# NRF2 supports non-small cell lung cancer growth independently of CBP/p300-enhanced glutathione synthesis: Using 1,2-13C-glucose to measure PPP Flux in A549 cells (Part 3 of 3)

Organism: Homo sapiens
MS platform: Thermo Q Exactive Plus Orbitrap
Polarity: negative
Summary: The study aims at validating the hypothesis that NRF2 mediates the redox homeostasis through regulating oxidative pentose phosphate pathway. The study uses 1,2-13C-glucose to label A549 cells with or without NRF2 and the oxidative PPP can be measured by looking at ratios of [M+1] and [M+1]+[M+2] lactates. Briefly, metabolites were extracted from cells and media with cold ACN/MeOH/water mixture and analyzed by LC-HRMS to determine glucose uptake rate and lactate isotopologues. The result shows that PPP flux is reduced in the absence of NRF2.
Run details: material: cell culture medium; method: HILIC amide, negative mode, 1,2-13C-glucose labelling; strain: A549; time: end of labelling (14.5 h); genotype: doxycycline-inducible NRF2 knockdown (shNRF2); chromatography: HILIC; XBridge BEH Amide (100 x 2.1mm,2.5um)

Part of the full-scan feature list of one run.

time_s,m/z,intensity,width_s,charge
58,158.126,1.1e5,7,-
58,191.107,1.0e5,1,-
58,128.009,1.0e5,6,-
58,301.051,8.9e4,6,-
58,219.102,1.1e6,3,1
58,237.150,7.2e5,2,-
58,315.254,3.0e5,3,-
58,375.025,2.4e5,3,-
58,155.070,2.4e5,8,-
58,357.014,2.1e5,3,-
58,389.291,2.0e5,2,-
58,225.149,1.5e5,3,-
58,300.044,1.2e5,2,-
58,179.034,9.1e4,8,-
58,224.027,1.1e6,2,1
58,373.045,9.6e5,4,1
58,248.985,7.3e5,93,-
58,99.925,4.4e5,5,-
58,279.233,3.3e5,2,-
58,63.808,2.8e5,3,-
58,390.848,2.7e5,24,-
58,253.217,2.6e5,4,-
58,267.233,2.4e5,4,-
58,249.025,2.4e5,56,-
58,171.065,2.3e5,13,-
58,511.473,1.9e5,2,-
58,207.139,1.5e5,4,-
58,285.065,1.4e5,2,-
58,330.274,1.3e5,3,-
58,384.192,1.2e5,4,-
58,126.055,1.1e5,5,-
58,495.300,1.1e5,1,-
58,301.023,1.1e5,3,-
58,243.053,1.0e5,2,-
58,449.062,9.7e4,4,-
58,168.992,9.7e4,2,-
58,70.055,8.5e4,2,-
59,298.047,1.1e6,3,-
59,315.058,9.7e5,2,1
59,299.044,7.6e5,3,-
59,277.145,5.1e5,3,1
59,413.222,3.1e5,4,-
59,317.212,2.4e5,3,-
59,353.210,1.6e5,3,-
59,187.097,1.5e5,3,-
59,588.232,1.5e5,5,-
59,169.123,1.5e5,12,-
59,229.050,1.4e5,3,-
59,337.236,8.0e5,3,1
59,355.159,4.5e5,3,1
59,301.239,4.3e5,3,-
59,169.876,2.8e5,2,-
59,193.090,2.8e5,3,-
59,393.268,2.0e5,4,-
59,323.221,1.5e5,3,-
59,88.969,1.5e5,2,-
59,300.026,1.4e5,4,-
59,128.034,1.1e5,7,-
59,196.010,9.6e4,2,-
59,207.012,9.6e5,3,-
59,118.926,9.1e5,10,-
59,158.060,5.0e5,4,-
59,154.993,3.7e5,59,-
59,378.054,1.6e5,3,-
59,135.944,2.2e5,17,-
59,176.843,1.5e5,17,-
59,137.986,1.1e5,3,-
59,112.014,1.0e5,8,-
60,178.842,1.3e5,9,-
60,209.118,1.2e5,8,-
60,197.118,1.0e5,2,-
60,152.034,9.6e4,3,-
60,69.008,4.1e5,63,-
60,185.027,1.6e5,2,-
60,323.190,1.5e5,3,-
60,433.317,1.5e5,3,-
60,454.052,1.5e5,3,-
60,183.138,1.5e5,11,-
60,283.229,1.2e5,5,-
60,250.981,1.1e5,2,-
60,208.015,1.1e5,3,-
60,166.050,1.1e5,3,-
60,297.244,1.4e6,4,-
60,101.023,9.0e5,5,-
60,134.046,7.7e5,14,-
60,213.186,2.8e5,6,-
60,305.082,1.7e5,3,-
60,445.200,1.6e5,2,-
60,448.174,1.5e5,2,-
60,145.050,1.4e5,8,-
60,387.229,1.2e5,1,-
60,110.024,1.0e5,4,-
60,304.079,9.2e4,2,-
60,255.367,8.1e4,3,-
61,248.846,5.5e5,4,-
61,156.004,1.9e5,20,-
61,154.946,1.7e5,8,-
61,390.204,1.4e5,3,-
61,169.086,1.3e5,2,-
61,119.975,1.1e5,7,-
